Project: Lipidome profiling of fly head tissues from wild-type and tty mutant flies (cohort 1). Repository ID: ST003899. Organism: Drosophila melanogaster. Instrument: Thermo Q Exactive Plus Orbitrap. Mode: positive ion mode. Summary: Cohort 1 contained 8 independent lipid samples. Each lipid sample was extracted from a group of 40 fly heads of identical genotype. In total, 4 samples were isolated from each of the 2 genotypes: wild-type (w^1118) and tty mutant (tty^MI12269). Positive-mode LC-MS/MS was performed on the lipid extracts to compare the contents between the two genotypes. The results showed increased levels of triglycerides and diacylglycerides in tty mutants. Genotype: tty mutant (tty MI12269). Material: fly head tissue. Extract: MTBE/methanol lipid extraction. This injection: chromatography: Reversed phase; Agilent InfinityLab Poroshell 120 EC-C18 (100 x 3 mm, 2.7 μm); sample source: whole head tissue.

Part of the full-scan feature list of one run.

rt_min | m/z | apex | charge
12.49 | 803.591 | 8.6e4 | -
12.49 | 778.559 | 8.5e4 | 1
12.49 | 571.476 | 6.0e4 | -
12.49 | 311.258 | 5.1e4 | -
12.49 | 660.460 | 5.3e5 | -
12.49 | 792.574 | 4.2e5 | 1
12.49 | 736.435 | 3.9e5 | 2
12.49 | 755.556 | 1.7e5 | -
12.49 | 844.560 | 1.6e5 | -
12.49 | 907.609 | 1.6e5 | -
12.49 | 775.560 | 1.5e5 | 1
12.49 | 875.612 | 1.1e5 | 1
12.49 | 865.539 | 1.0e5 | -
12.49 | 579.293 | 9.6e4 | -
12.49 | 834.622 | 8.6e4 | -
12.49 | 848.637 | 8.4e4 | -
12.49 | 324.217 | 6.0e4 | -
12.49 | 963.672 | 5.8e4 | -
12.49 | 904.572 | 5.6e4 | -
12.49 | 831.579 | 5.3e4 | -
12.50 | 769.499 | 4.0e5 | 1
12.50 | 759.536 | 1.6e5 | -
12.50 | 575.550 | 1.5e5 | -
12.50 | 697.403 | 1.3e5 | -
12.50 | 715.510 | 1.2e5 | -
12.50 | 948.653 | 7.8e4 | -
12.50 | 848.607 | 6.1e4 | -
12.51 | 352.357 | 2.0e5 | -
12.51 | 526.447 | 6.4e4 | -
12.51 | 745.941 | 6.2e4 | -
12.51 | 428.410 | 5.1e4 | -
12.52 | 831.557 | 5.2e5 | -
12.52 | 571.551 | 3.4e5 | -
12.52 | 478.368 | 2.6e5 | -
12.52 | 686.182 | 8.8e4 | -
12.52 | 758.580 | 8.5e4 | -
12.52 | 337.273 | 7.0e4 | -
12.52 | 490.462 | 6.0e4 | -
12.52 | 780.516 | 5.5e4 | -
12.53 | 760.590 | 4.3e5 | -
12.53 | 864.535 | 1.6e5 | -
12.53 | 798.527 | 1.0e5 | -
12.53 | 741.525 | 1.0e5 | -
12.53 | 365.341 | 7.2e4 | -
12.54 | 696.399 | 3.9e5 | 2
12.54 | 758.533 | 3.8e5 | -
12.54 | 364.233 | 1.1e5 | -
12.54 | 892.590 | 7.0e4 | -
12.54 | 792.538 | 5.5e4 | -
12.55 | 670.525 | 3.7e5 | 1
12.55 | 626.215 | 2.2e5 | 1
12.55 | 743.564 | 1.4e5 | -
12.55 | 416.410 | 1.2e5 | -
12.55 | 385.367 | 6.8e4 | -
12.55 | 785.475 | 6.0e4 | -
12.55 | 569.541 | 5.8e4 | -
12.55 | 311.294 | 5.5e4 | -
12.55 | 661.463 | 2.4e5 | -
12.55 | 790.540 | 1.8e5 | -
12.55 | 899.504 | 1.7e5 | -
12.55 | 761.593 | 1.3e5 | -
12.55 | 710.517 | 1.0e5 | -
12.55 | 649.463 | 9.8e4 | -
12.55 | 756.560 | 9.8e4 | -
12.55 | 363.228 | 8.3e4 | -
12.55 | 508.472 | 6.6e4 | -
12.55 | 572.554 | 6.5e4 | -
12.56 | 354.344 | 4.8e5 | -
12.56 | 748.517 | 3.3e5 | -
12.56 | 789.510 | 2.5e5 | -
12.56 | 740.521 | 2.0e5 | -
12.56 | 379.393 | 1.4e5 | -
12.56 | 751.507 | 1.1e5 | -
12.56 | 442.425 | 8.1e4 | -
12.57 | 742.560 | 2.6e5 | -
12.57 | 752.543 | 1.3e5 | 1
12.57 | 616.478 | 9.7e4 | -
12.57 | 526.483 | 7.5e4 | -
12.58 | 552.507 | 3.2e5 | -
12.58 | 393.334 | 1.5e5 | -
12.58 | 595.566 | 1.3e5 | 1
12.58 | 447.915 | 8.5e4 | -
12.58 | 375.304 | 6.4e4 | -
12.59 | 856.569 | 2.8e5 | 1
12.59 | 570.473 | 1.6e5 | -
12.59 | 393.372 | 1.5e5 | -
12.59 | 749.517 | 1.4e5 | -
12.59 | 400.350 | 1.1e5 | -
12.59 | 818.589 | 9.6e4 | -
12.59 | 355.348 | 6.7e4 | -
12.59 | 621.496 | 5.6e4 | -
12.59 | 393.409 | 5.3e4 | -
12.60 | 811.533 | 5.2e5 | 1
12.60 | 718.528 | 3.4e5 | -
12.60 | 714.506 | 2.7e5 | -
12.60 | 789.574 | 2.4e5 | -
12.60 | 692.549 | 2.3e5 | 1
12.60 | 750.504 | 1.9e5 | -
12.60 | 675.522 | 1.5e5 | 1
12.60 | 796.517 | 1.2e5 | -
